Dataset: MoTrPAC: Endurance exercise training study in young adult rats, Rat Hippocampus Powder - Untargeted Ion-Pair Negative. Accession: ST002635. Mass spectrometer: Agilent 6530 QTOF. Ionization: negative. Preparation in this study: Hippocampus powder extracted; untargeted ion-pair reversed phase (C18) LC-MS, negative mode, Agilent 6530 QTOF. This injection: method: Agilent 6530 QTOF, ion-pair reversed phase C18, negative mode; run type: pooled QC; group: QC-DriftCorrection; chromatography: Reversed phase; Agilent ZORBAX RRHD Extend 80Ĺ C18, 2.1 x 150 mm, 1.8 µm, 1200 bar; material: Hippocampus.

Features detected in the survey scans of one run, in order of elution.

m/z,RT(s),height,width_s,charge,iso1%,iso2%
925.055,796,1.2e3,14,-,-,-
607.039,796,1.2e3,12,-,-,-
605.045,796,1.1e3,6,-,-,-
818.054,796,1.1e3,11,-,-,-
716.051,796,1.1e3,14,-,-,-
961.061,796,1.0e3,17,-,-,-
907.043,796,9.8e2,19,-,-,-
651.032,797,2.2e3,24,1,35,-
647.035,797,1.9e3,18,1,38,-
637.034,797,1.9e3,22,-,-,-
673.048,797,1.7e3,14,-,-,-
915.056,797,1.5e3,9,-,-,-
825.044,797,1.4e3,16,-,-,-
511.015,797,1.2e3,10,-,-,-
387.026,797,1.0e3,77,-,-,-
834.040,798,1.1e3,8,-,-,-
963.057,798,1.1e3,14,-,-,-
724.043,798,9.9e2,26,-,-,-
917.041,798,9.8e2,8,-,-,-
645.032,799,1.5e3,16,-,-,-
555.016,799,1.3e3,21,-,-,-
882.048,799,9.9e2,9,-,-,-
841.033,800,1.9e3,12,-,-,-
885.046,800,1.7e3,19,-,-,-
579.027,800,1.6e3,17,-,-,-
609.028,800,1.5e3,11,-,-,-
861.042,800,1.4e3,12,-,-,-
766.050,800,1.2e3,9,-,-,-
947.057,800,1.1e3,15,-,-,-
901.043,800,1.1e3,8,-,-,-
786.057,800,1.0e3,14,-,-,-
949.059,800,9.9e2,13,-,-,-
654.049,800,9.7e2,18,-,-,-
745.040,801,1.9e3,16,-,-,-
757.041,801,1.7e3,13,-,-,-
599.027,801,1.5e3,5,-,-,-
657.040,801,1.5e3,9,-,-,-
939.049,801,1.4e3,9,-,-,-
585.028,801,1.3e3,11,-,-,-
911.046,801,1.3e3,15,-,-,-
989.067,801,1.1e3,14,-,-,-
575.025,801,1.0e3,19,-,-,-
633.036,802,2.3e3,42,1,50,-
953.052,802,2.1e3,12,-,-,-
681.031,802,1.7e3,22,-,-,-
903.056,802,1.5e3,41,-,-,-
611.033,802,1.4e3,42,-,-,-
692.049,802,1.4e3,12,-,-,-
702.053,802,1.3e3,10,-,-,-
957.055,802,1.3e3,27,-,-,-
115.921,802,1.2e3,11,-,-,-
621.039,802,1.1e3,8,-,-,-
666.036,802,1.1e3,17,-,-,-
891.064,802,1.0e3,9,-,-,-
878.051,802,1.0e3,9,-,-,-
596.005,802,1.0e3,6,-,-,-
975.059,802,9.8e2,19,-,-,-
760.049,802,9.8e2,6,-,-,-
631.028,803,2.2e3,31,-,-,-
679.039,803,1.9e3,32,-,-,-
869.059,803,1.8e3,9,-,-,-
472.004,803,1.7e3,11,-,-,-
847.046,803,1.6e3,11,-,-,-
615.037,803,1.6e3,9,1,35,-
919.046,803,1.6e3,19,-,-,-
895.045,803,1.5e3,18,-,-,-
587.026,803,1.5e3,31,-,-,-
774.043,803,1.4e3,7,-,-,-
549.019,803,1.1e3,13,-,-,-
886.073,803,1.0e3,6,-,-,-
688.044,803,1.0e3,10,-,-,-
648.039,803,1.0e3,9,-,-,-
973.059,803,9.4e2,29,-,-,-
857.056,804,1.6e3,19,-,-,-
765.054,804,1.6e3,7,-,-,-
674.041,804,1.2e3,23,-,-,-
730.051,804,1.2e3,12,-,-,-
449.150,804,1.2e3,5,-,-,-
792.042,804,1.1e3,17,-,-,-
925.057,804,1.1e3,5,-,-,-
608.041,804,1.0e3,5,-,-,-
591.027,804,9.7e2,29,-,-,-
672.026,804,9.3e2,10,-,-,-
715.042,805,2.3e3,42,-,-,-
759.037,805,2.1e3,10,1,56,-
873.050,805,2.1e3,17,-,-,-
458.239,805,1.9e3,7,-,-,-
723.045,805,1.8e3,17,-,-,-
627.036,805,1.7e3,19,1,60,83
917.061,805,1.4e3,46,-,-,-
511.018,805,1.3e3,19,-,-,-
656.053,805,1.3e3,13,-,-,-
854.045,805,1.3e3,18,-,-,-
676.043,805,1.2e3,13,-,-,-
764.042,805,1.2e3,28,-,-,-
698.041,805,1.2e3,24,-,-,-
812.030,805,1.2e3,7,-,-,-
842.049,805,1.1e3,25,-,-,-
650.023,805,1.1e3,10,-,-,-
644.031,805,9.6e2,27,-,-,-
773.045,806,2.8e3,7,-,-,-
747.042,806,2.5e3,44,1,59,-
514.283,806,2.5e3,5,-,-,-
593.027,806,2.2e3,41,-,-,-
755.043,806,2.2e3,38,-,-,-
835.052,806,2.1e3,52,-,-,-
777.045,806,2.1e3,41,-,-,-
691.041,806,2.0e3,17,-,-,-
855.048,806,2.0e3,25,-,-,-
719.039,806,1.9e3,16,1,72,-
871.051,806,1.8e3,44,-,-,-
913.054,806,1.7e3,13,-,-,-
863.055,806,1.6e3,14,-,-,-
671.042,806,1.5e3,19,-,-,-
678.032,806,1.5e3,18,-,-,-
573.018,806,1.2e3,8,-,-,-
846.052,806,1.2e3,15,-,-,-
565.028,806,1.1e3,18,-,-,-
690.047,806,1.1e3,27,-,-,-
571.026,806,1.1e3,21,-,-,-
537.343,806,1.0e3,7,-,-,-
555.354,807,3.3e3,6,1,32,-
721.044,807,2.5e3,21,-,-,-
829.053,807,2.3e3,33,-,-,-
745.045,807,2.1e3,9,-,-,-
743.050,807,1.9e3,15,-,-,-
637.022,807,1.9e3,24,-,-,-
667.035,807,1.7e3,31,-,-,-
613.026,807,1.6e3,15,-,-,-
601.027,807,1.6e3,18,-,-,-
895.058,807,1.6e3,23,-,-,-
690.039,807,1.5e3,17,-,-,-
891.056,807,1.5e3,9,-,-,-
718.035,807,1.4e3,23,-,-,-
919.059,807,1.4e3,27,-,-,-
605.025,807,1.4e3,17,1,50,79
635.024,807,1.4e3,31,-,-,-
646.041,807,1.4e3,14,-,-,-
704.050,807,1.3e3,13,-,-,-
905.052,807,1.2e3,19,-,-,-
937.060,807,1.2e3,45,-,-,-
954.050,807,1.0e3,11,-,-,-
823.053,808,2.5e3,28,-,-,-
791.041,808,2.5e3,27,-,-,-
779.044,808,2.3e3,48,-,-,-
677.038,808,2.3e3,34,-,-,-
851.058,808,2.2e3,32,-,-,-
827.038,808,2.1e3,11,-,-,-
735.050,808,2.0e3,11,-,-,-
887.057,808,2.0e3,25,-,-,-
643.039,808,1.7e3,12,-,-,-
781.041,808,1.6e3,14,1,60,-
877.055,808,1.6e3,37,-,-,-
927.060,808,1.5e3,19,-,-,-
889.069,808,1.4e3,26,-,-,-
660.039,808,1.4e3,19,-,-,-
587.020,808,1.3e3,20,-,-,-
838.050,808,1.3e3,11,-,-,-
621.028,808,1.3e3,23,-,-,-
929.063,808,1.3e3,18,-,-,-
776.052,808,1.2e3,16,-,-,-
616.029,808,1.1e3,9,-,-,-
939.062,808,1.1e3,29,-,-,-
658.033,808,1.0e3,10,-,-,-
474.982,808,1.0e3,11,-,-,-
912.058,808,1.0e3,11,-,-,-
959.068,808,9.5e2,22,-,-,-
721.035,809,2.4e3,41,-,-,-
695.032,809,2.2e3,36,-,-,-
831.043,809,2.1e3,11,-,-,-
859.051,809,2.1e3,33,-,-,-
775.032,809,1.9e3,7,-,-,-
869.057,809,1.9e3,24,-,-,-
883.057,809,1.9e3,35,1,47,88
663.026,809,1.9e3,34,-,-,-
753.049,809,1.9e3,16,-,-,-
619.030,809,1.6e3,28,-,-,-
921.059,809,1.6e3,20,-,-,-
661.037,809,1.5e3,5,-,-,-
734.049,809,1.5e3,19,-,-,-
692.038,809,1.4e3,9,-,-,-
770.047,809,1.4e3,13,-,-,-
656.042,809,1.1e3,18,-,-,-
941.064,809,1.1e3,15,-,-,-
683.037,810,2.3e3,39,-,-,-
867.052,810,1.8e3,25,-,-,-
703.042,810,1.8e3,50,-,-,-
899.056,810,1.7e3,21,-,-,-
758.053,810,1.7e3,20,-,-,-
615.034,810,1.5e3,14,-,-,-
112.986,810,1.4e3,71,-,-,-
750.055,810,1.4e3,20,-,-,-
848.048,810,1.4e3,14,-,-,-
700.053,810,1.2e3,5,-,-,-
931.059,810,1.2e3,42,1,60,102
894.058,810,9.3e2,9,-,-,-
819.053,811,2.8e3,36,-,-,-
326.122,811,2.3e3,7,-,-,-
803.047,811,2.3e3,27,-,-,-
688.022,811,2.2e3,12,-,-,-
689.040,811,2.2e3,36,-,-,-
861.056,811,2.1e3,34,-,-,-
807.050,811,2.0e3,12,-,-,-
697.039,811,2.0e3,37,1,67,-
801.055,811,1.9e3,9,-,-,-
685.042,811,1.7e3,24,-,-,-
1112.902,811,1.6e3,9,-,-,-
768.056,811,1.6e3,25,-,-,-
1027.924,811,1.5e3,8,-,-,-
323.149,811,1.4e3,4,-,-,-
907.056,811,1.4e3,15,-,-,-
901.063,811,1.4e3,31,-,-,-
915.060,811,1.4e3,19,-,-,-
623.025,811,1.3e3,11,-,-,-
794.041,811,1.3e3,25,-,-,-
925.070,811,1.2e3,6,-,-,-
862.048,811,1.1e3,21,-,-,-
553.021,811,9.5e2,9,-,-,-
241.145,812,3.5e3,8,-,-,-
797.047,812,2.6e3,53,-,-,-
799.043,812,2.5e3,6,-,-,-
751.037,812,2.5e3,26,-,-,-
727.038,812,2.4e3,39,-,-,-
821.046,812,2.4e3,13,-,-,-
843.051,812,2.4e3,32,-,-,-
411.100,812,2.2e3,6,-,-,-
705.044,812,2.1e3,31,-,-,-
737.044,812,2.1e3,35,-,-,-
793.048,812,2.0e3,28,-,-,-
696.038,812,1.9e3,11,-,-,-
731.038,812,1.9e3,26,-,-,-
603.039,812,1.9e3,13,-,-,-
857.973,812,1.8e3,6,-,-,-
845.052,812,1.8e3,47,-,-,-
518.059,812,1.8e3,6,-,-,-
863.049,812,1.7e3,7,-,-,-
655.026,812,1.7e3,11,-,-,-
509.136,812,1.5e3,6,-,-,-
433.081,812,1.4e3,5,-,-,-
923.067,812,1.3e3,9,-,-,-
914.072,812,1.0e3,8,-,-,-
1197.878,812,1.0e3,10,-,-,-
561.014,812,9.6e2,6,-,-,-
665.037,813,2.2e3,35,-,-,-
733.041,813,2.2e3,25,-,-,-
769.043,813,2.2e3,36,-,-,-
839.055,813,1.9e3,20,-,-,-
781.053,813,1.7e3,7,-,-,-
942.951,813,1.5e3,10,-,-,-
947.071,813,1.2e3,20,-,-,-
949.060,813,1.1e3,9,-,-,-
447.135,814,4.1e3,7,1,22,-
787.048,814,2.6e3,32,1,58,91
811.051,814,2.4e3,44,-,-,-
761.048,814,2.2e3,20,-,-,-
783.053,814,2.1e3,27,-,-,-
795.050,814,2.1e3,7,-,-,-
510.131,814,2.0e3,5,-,-,-
726.050,814,1.7e3,17,-,-,-
532.114,814,1.6e3,8,-,-,-
680.057,814,1.4e3,10,-,-,-
722.043,814,1.3e3,22,-,-,-
585.017,814,1.2e3,10,-,-,-
555.014,814,1.1e3,17,-,-,-
634.036,814,1.1e3,8,-,-,-
928.073,814,9.7e2,17,-,-,-
765.042,815,2.9e3,26,1,55,67
669.029,815,2.5e3,28,-,-,-
675.035,815,2.3e3,37,-,-,-
735.041,815,2.3e3,18,1,51,-
673.039,815,2.1e3,24,-,-,-
801.047,815,2.1e3,46,1,78,-
702.062,815,1.8e3,7,-,-,-
881.056,815,1.6e3,55,-,-,-
875.047,815,1.6e3,30,-,-,-
889.051,815,1.6e3,36,-,-,-
738.053,815,1.5e3,7,-,-,-
856.063,815,1.4e3,21,-,-,-
706.047,815,1.3e3,23,-,-,-
896.072,815,1.2e3,9,-,-,-
844.061,815,1.0e3,11,-,-,-
932.083,815,1.0e3,9,-,-,-
668.045,815,9.7e2,7,-,-,-
817.055,816,2.2e3,35,-,-,-
449.149,816,2.2e3,5,-,-,-
853.059,816,2.1e3,13,-,-,-
841.045,816,2.1e3,47,-,-,-
849.059,816,2.0e3,38,-,-,-
847.055,816,2.0e3,34,-,-,-
707.037,816,1.9e3,42,1,61,-
691.032,816,1.9e3,12,-,-,-
689.027,816,1.6e3,20,-,-,-
879.051,816,1.6e3,35,-,-,-
891.064,816,1.4e3,16,1,85,-
909.055,816,1.3e3,7,-,-,-
808.052,816,1.3e3,6,-,-,-
905.063,816,1.3e3,26,1,77,-
746.045,816,1.3e3,4,-,-,-
716.036,816,1.2e3,29,-,-,-
537.012,816,1.0e3,11,-,-,-
115.920,816,9.6e2,8,-,-,-
813.046,817,2.4e3,33,-,-,-
723.034,817,2.3e3,32,-,-,-
701.036,817,2.3e3,29,-,-,-
781.046,817,2.2e3,20,1,61,-
831.055,817,2.1e3,38,-,-,-
865.053,817,1.9e3,31,-,-,-
893.064,817,1.8e3,18,-,-,-
647.033,817,1.8e3,23,-,-,-
776.043,817,1.7e3,24,-,-,-
906.056,817,1.5e3,11,1,72,-
778.046,817,1.5e3,22,-,-,-
625.024,817,1.4e3,18,-,-,-
772.056,817,1.4e3,12,-,-,-
603.031,817,1.3e3,10,-,-,-
754.054,817,1.2e3,15,-,-,-
908.069,817,1.2e3,23,-,-,-
700.033,817,1.1e3,18,-,-,-
876.070,817,1.0e3,9,-,-,-
954.048,817,1.0e3,12,-,-,-
609.030,817,9.9e2,7,-,-,-
961.075,817,9.7e2,19,-,-,-
686.042,817,9.6e2,11,-,-,-
445.199,818,2.6e3,5,-,-,-
815.048,818,2.4e3,48,-,-,-
837.051,818,2.3e3,44,1,64,-
739.044,818,2.1e3,37,-,-,-
833.052,818,2.1e3,44,-,-,-
826.038,818,1.6e3,8,-,-,-
774.047,818,1.6e3,29,-,-,-
897.049,818,1.5e3,29,1,79,-
637.034,818,1.3e3,10,-,-,-
573.011,818,1.3e3,7,-,-,-
814.061,818,1.3e3,9,-,-,-
599.015,818,1.2e3,12,-,-,-
712.047,818,1.2e3,14,-,-,-
657.032,818,1.2e3,7,-,-,-
733.032,819,2.8e3,15,-,-,-
759.044,819,2.4e3,44,-,-,-
745.036,819,2.3e3,26,-,-,-
749.048,819,1.9e3,41,-,-,-
737.030,819,1.8e3,24,-,-,-
867.063,819,1.8e3,24,-,-,-
728.040,819,1.6e3,37,-,-,-
653.026,819,1.4e3,10,-,-,-
682.028,819,1.3e3,8,-,-,-
664.039,819,1.1e3,13,-,-,-
601.019,819,1.0e3,17,-,-,-
362.159,820,3.0e3,5,-,-,-
277.181,820,2.8e3,9,-,-,-
713.035,820,2.7e3,39,1,51,-
743.044,820,2.6e3,13,-,-,-
821.055,820,2.3e3,19,-,-,-
827.050,820,2.2e3,18,-,-,-
855.062,820,2.1e3,14,-,-,-
763.040,820,2.1e3,31,1,73,-
793.036,820,2.0e3,14,-,-,-
853.049,820,1.9e3,47,-,-,-
873.065,820,1.9e3,29,-,-,-
645.027,820,1.5e3,14,-,-,-
911.048,820,1.5e3,11,-,-,-
659.031,820,1.4e3,17,1,65,-
852.067,820,1.4e3,16,-,-,-
866.063,820,1.2e3,26,-,-,-
882.071,820,1.2e3,19,-,-,-
904.061,820,1.0e3,27,-,-,-
805.046,821,2.5e3,32,-,-,-
799.051,821,2.4e3,10,1,68,-
757.040,821,2.3e3,21,-,-,-
359.183,821,2.2e3,6,-,-,-
825.053,821,2.1e3,37,-,-,-
699.023,821,1.9e3,19,-,-,-
738.049,821,1.8e3,16,-,-,-
740.051,821,1.8e3,13,-,-,-
850.067,821,1.6e3,22,-,-,-
722.036,821,1.5e3,10,-,-,-
770.054,821,1.4e3,17,-,-,-
672.045,821,1.3e3,15,-,-,-
912.070,821,1.3e3,7,-,-,-
718.040,821,1.2e3,10,-,-,-
720.033,821,1.1e3,5,-,-,-
725.042,822,2.2e3,47,-,-,-
687.027,822,2.2e3,26,-,-,-
683.029,822,2.0e3,14,-,-,-
813.059,822,1.8e3,13,-,-,-
818.049,822,1.7e3,9,-,-,-
667.022,822,1.6e3,15,-,-,-
742.057,822,1.6e3,11,-,-,-
593.019,822,1.5e3,8,-,-,-
754.049,822,1.3e3,22,-,-,-
643.034,822,1.2e3,6,-,-,-
888.050,822,1.1e3,15,-,-,-
684.049,822,1.1e3,10,-,-,-
924.074,822,1.1e3,19,-,-,-
639.031,822,1.1e3,7,-,-,-
741.044,823,2.5e3,52,-,-,-
727.030,823,2.1e3,17,-,-,-
799.040,823,2.0e3,25,-,-,-
863.061,823,1.7e3,25,-,-,-
885.052,823,1.6e3,12,-,-,-
